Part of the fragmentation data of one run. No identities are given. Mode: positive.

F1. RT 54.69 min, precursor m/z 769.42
strong (>30%): 184.052 185.031 709.503
medium (5-30%): 186.033 527.329 528.426 627.573 628.538 710.517 751.859 752.473
weak (<5%): 585.469 626.562 724.433

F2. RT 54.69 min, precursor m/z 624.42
strong (>30%): 512.263 568.327
medium (5-30%): 104.107 255.232 392.425 511.260 567.322
weak (<5%): 95.085 123.117 184.074 272.185 364.395 436.417 456.198

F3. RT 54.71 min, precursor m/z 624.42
strong (>30%): 568.368 606.657 607.609
medium (5-30%): 255.246 512.396 566.594 567.657 569.441 589.636 605.680
weak (<5%): 550.588 561.604 564.578 588.827

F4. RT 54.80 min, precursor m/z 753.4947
strong (>30%): 146.982 412.451 570.522
medium (5-30%): 184.073 309.278 311.293 367.356 530.530
weak (<5%): 95.085 121.101 123.116 308.293 342.374 694.520

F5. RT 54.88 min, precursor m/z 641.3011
strong (>30%): 267.219 309.295 585.399 624.055
medium (5-30%): 333.332 340.001 529.401 584.391 622.698
weak (<5%): 403.835 420.239 557.497

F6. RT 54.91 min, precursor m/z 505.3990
strong (>30%): 487.547
medium (5-30%): 123.025 392.442 447.503 449.418
weak (<5%): 109.138 137.139 179.210 221.195 349.405 363.343 379.416 448.513 459.434

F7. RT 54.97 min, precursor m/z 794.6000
strong (>30%): 184.047 735.542
medium (5-30%): 185.048 611.542 653.556
weak (<5%): 186.031 527.423 553.434 652.577

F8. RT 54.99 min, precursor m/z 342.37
strong (>30%): 324.392 342.370
weak (<5%): 325.347

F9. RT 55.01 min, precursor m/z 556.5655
strong (>30%): 268.300 296.331 398.399 412.415 426.431 440.446 454.462 468.477 482.493 496.509 510.524 538.556 556.567
medium (5-30%): 380.425

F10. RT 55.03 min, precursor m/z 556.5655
strong (>30%): 538.558
medium (5-30%): 256.272 268.311 296.340 398.424 412.457 426.501 440.458 454.461 468.533 482.550 496.538 510.533 539.419

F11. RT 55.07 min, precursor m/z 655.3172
strong (>30%): 281.307 638.164
medium (5-30%): 263.211 340.013 599.465 636.782
weak (<5%): 638.904

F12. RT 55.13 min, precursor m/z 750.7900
strong (>30%): 364.255 365.278 366.252 382.432 383.418 386.304 387.276 609.569 732.574
medium (5-30%): 362.309 385.284 390.282 393.431 607.503

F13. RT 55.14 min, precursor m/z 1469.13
strong (>30%): 734.678 735.621
medium (5-30%): 748.677 749.660 917.713 918.703
weak (<5%): 1410.155

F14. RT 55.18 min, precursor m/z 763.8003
strong (>30%): 184.073 382.404
medium (5-30%): 185.077 186.078
weak (<5%): 125.000

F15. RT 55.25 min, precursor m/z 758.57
strong (>30%): 184.031 698.543 699.485
medium (5-30%): 574.490 575.498 697.672
weak (<5%): 573.563 740.700

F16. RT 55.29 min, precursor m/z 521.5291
strong (>30%): 151.178 193.187 485.566 503.531
medium (5-30%): 109.093 111.119 123.087 125.141 137.126 139.151 165.184 179.187 465.441 477.550

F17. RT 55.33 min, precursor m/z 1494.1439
strong (>30%): 734.667 760.695
medium (5-30%): 748.701 774.706 917.706 943.756
weak (<5%): 735.643 761.702 1435.156

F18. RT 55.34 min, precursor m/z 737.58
strong (>30%): 184.073 185.077
medium (5-30%): 125.000 186.078
weak (<5%): 127.004 187.081

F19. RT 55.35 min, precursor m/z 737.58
strong (>30%): 184.049 185.028 186.007
weak (<5%): 187.117

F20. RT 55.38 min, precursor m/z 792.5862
strong (>30%): 184.077 734.662
medium (5-30%): 526.365 607.657 651.616
weak (<5%): 506.418 552.408 605.598 606.695 732.627

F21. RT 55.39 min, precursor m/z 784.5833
strong (>30%): 184.094 724.570
medium (5-30%): 725.565
weak (<5%): 600.532 601.570 723.737

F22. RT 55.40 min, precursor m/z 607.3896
strong (>30%): 495.266
medium (5-30%): 439.203 551.329
weak (<5%): 383.141 607.391

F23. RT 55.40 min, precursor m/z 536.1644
strong (>30%): 149.045 281.051 299.062
medium (5-30%): 147.066 167.055 221.084 223.063 225.043 239.095 326.966 341.018 344.976 359.028 415.037

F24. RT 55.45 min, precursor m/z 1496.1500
strong (>30%): 734.612 735.591 736.577 760.637 761.638 762.604
medium (5-30%): 748.649 749.618 750.620 774.632 775.647 776.646 944.740 1437.170

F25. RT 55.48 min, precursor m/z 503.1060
strong (>30%): 149.045 281.051 299.062 344.976
medium (5-30%): 147.066 167.055 221.085 239.094 326.966 341.018 359.028 415.038
weak (<5%): 109.101 324.986

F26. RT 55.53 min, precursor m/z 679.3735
strong (>30%): 322.050 323.334 623.387 661.761 662.399
medium (5-30%): 305.303
weak (<5%): 567.392 660.607

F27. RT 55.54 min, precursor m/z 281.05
strong (>30%): 206.169 207.102 263.225
medium (5-30%): 123.106 150.128 151.074 205.142 245.288
weak (<5%): 95.132 111.064 167.193 169.154 237.163 266.996

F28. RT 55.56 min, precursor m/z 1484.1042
strong (>30%): 716.632 718.713 766.784 768.775
medium (5-30%): 692.798 738.752 748.834 792.798 794.453 949.889 1104.641 1425.410 1446.242 1449.970

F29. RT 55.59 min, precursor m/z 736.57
strong (>30%): 184.073
medium (5-30%): 185.077 186.078
weak (<5%): 125.000

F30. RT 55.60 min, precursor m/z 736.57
strong (>30%): 184.105
medium (5-30%): 185.046 186.035

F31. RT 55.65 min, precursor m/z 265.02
strong (>30%): 265.020
weak (<5%): 248.989

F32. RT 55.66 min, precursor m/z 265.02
strong (>30%): 247.225
medium (5-30%): 95.103 123.161 191.050 195.160 205.237 206.263 223.056 229.185
weak (<5%): 71.091 137.170 139.174 169.135 237.097

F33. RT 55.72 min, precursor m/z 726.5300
strong (>30%): 362.302 364.306 365.279 366.248 708.572
medium (5-30%): 361.298 363.324 585.574 707.584
weak (<5%): 266.261

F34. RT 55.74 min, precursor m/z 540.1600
strong (>30%): 149.045 151.042 283.048 285.046 301.059 303.056 419.033
medium (5-30%): 281.051 282.052 284.049 299.061 300.062 302.059 522.560

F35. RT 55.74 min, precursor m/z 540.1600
strong (>30%): 507.084 523.041
medium (5-30%): 283.050 521.660
weak (<5%): 281.039 282.057 284.041 285.104 506.108

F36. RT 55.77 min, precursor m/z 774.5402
strong (>30%): 385.339 390.326
medium (5-30%): 633.600 756.676
weak (<5%): 184.097 292.326 391.037

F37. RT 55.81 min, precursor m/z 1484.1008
strong (>30%): 718.763 768.750
medium (5-30%): 692.384 700.704 719.837 720.653 767.758 782.767 794.679 860.697 892.672 1007.098 1119.185 1427.409

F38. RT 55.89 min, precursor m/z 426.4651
strong (>30%): 170.190 296.331 426.466
medium (5-30%): 300.326 356.359 408.456
weak (<5%): 142.159 174.185 198.222 254.285 268.300 282.315 324.362 338.379

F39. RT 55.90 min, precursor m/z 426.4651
strong (>30%): 296.302 356.390 408.448 409.448
medium (5-30%): 170.161 297.302 338.365 370.433
weak (<5%): 300.328 324.382

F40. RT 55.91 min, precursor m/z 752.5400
strong (>30%): 364.252 365.263 366.232 368.332 388.304 390.259 391.261 392.255 611.515 734.547
medium (5-30%): 362.261 363.258 387.278 389.304

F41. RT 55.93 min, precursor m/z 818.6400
strong (>30%): 184.035 633.613 677.562 760.632
medium (5-30%): 552.375 759.520
weak (<5%): 506.259 632.672 635.722 800.619 801.751

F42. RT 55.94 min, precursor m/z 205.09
strong (>30%): 100.137 117.935 123.971 135.117 137.847 149.060 149.132 160.031 163.112 192.980 194.998

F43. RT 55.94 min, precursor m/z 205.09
strong (>30%): 149.002
medium (5-30%): 163.184 195.176
weak (<5%): 109.133 164.200 187.190 193.007

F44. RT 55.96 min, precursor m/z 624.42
strong (>30%): 568.389 606.652 607.530
medium (5-30%): 512.278 536.534 547.560 561.479 566.428 567.489 569.457 588.540 589.556 605.655
weak (<5%): 564.794

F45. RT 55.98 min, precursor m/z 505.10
strong (>30%): 281.038 282.053 283.145 417.061 487.486
medium (5-30%): 221.037 223.118 299.022 301.012 343.067 445.355 449.445 486.512 488.574

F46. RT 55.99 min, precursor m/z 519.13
strong (>30%): 281.040 501.520 503.090
medium (5-30%): 298.985 461.506 463.375 500.469
weak (<5%): 151.199 477.578 483.567

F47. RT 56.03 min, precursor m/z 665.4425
strong (>30%): 309.278 310.282
medium (5-30%): 184.073 553.339 609.403
weak (<5%): 95.085 103.953 191.846 235.794 370.128 411.894 482.356 497.278 636.586

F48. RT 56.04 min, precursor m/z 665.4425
strong (>30%): 309.336 310.325 609.504
medium (5-30%): 336.190 535.399 536.431 553.535 608.540 630.646 646.636 647.653 648.548
weak (<5%): 581.595 607.658

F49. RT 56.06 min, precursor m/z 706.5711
strong (>30%): 184.052
medium (5-30%): 266.285
weak (<5%): 650.356 689.625

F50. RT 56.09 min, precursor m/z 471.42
strong (>30%): 201.095
medium (5-30%): 173.091 219.088 453.462
weak (<5%): 145.135 202.092 203.219 243.199 359.410 415.383 454.510

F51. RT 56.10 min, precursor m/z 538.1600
strong (>30%): 149.045 281.051 282.052 283.048 299.062 301.059 417.035
medium (5-30%): 147.066 151.042 300.062 328.963 343.015 346.974 361.026

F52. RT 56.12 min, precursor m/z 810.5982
strong (>30%): 184.098 750.637
medium (5-30%): 626.630 751.619
weak (<5%): 627.607 749.688

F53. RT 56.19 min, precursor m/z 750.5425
strong (>30%): 364.291 387.360 390.283
medium (5-30%): 361.311 609.567 732.625
weak (<5%): 184.130 266.315 390.924

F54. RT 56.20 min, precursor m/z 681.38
strong (>30%): 323.278 625.437 664.207
medium (5-30%): 305.320 322.068 324.177 325.340 568.429 569.367 624.474 662.742
weak (<5%): 513.307 623.758

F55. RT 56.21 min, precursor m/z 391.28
strong (>30%): 149.021 279.131
medium (5-30%): 113.101 167.068 261.087 292.312 293.333 373.350
weak (<5%): 374.128

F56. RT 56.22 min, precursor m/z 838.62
strong (>30%): 184.076 653.596
medium (5-30%): 185.039 185.992
weak (<5%): 262.079 426.782 751.520

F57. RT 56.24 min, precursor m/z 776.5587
strong (>30%): 387.283 390.258
medium (5-30%): 591.544 635.559 758.571
weak (<5%): 184.027 292.271 388.285 391.046

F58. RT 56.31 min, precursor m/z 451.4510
strong (>30%): 433.420
medium (5-30%): 227.187 241.195 269.241 283.279 297.151 311.253 325.251 339.305 353.319 367.291 395.359 415.447 434.449

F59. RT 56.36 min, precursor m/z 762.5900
strong (>30%): 184.104
medium (5-30%): 185.069 186.094
weak (<5%): 378.345

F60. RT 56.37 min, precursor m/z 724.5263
strong (>30%): 364.274
medium (5-30%): 361.328 706.589
weak (<5%): 266.314 583.527

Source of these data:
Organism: Homo sapiens
Acquired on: LTQ Orbitrap Velos
Method: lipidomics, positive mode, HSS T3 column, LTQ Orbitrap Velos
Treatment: icMERS-CoV infection
Time: 48 h
Extract: MPLEx chloroform phase (lipids)
Material: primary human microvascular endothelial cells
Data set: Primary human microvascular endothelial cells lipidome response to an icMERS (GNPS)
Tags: omics, lipidomics, MERS-CoV
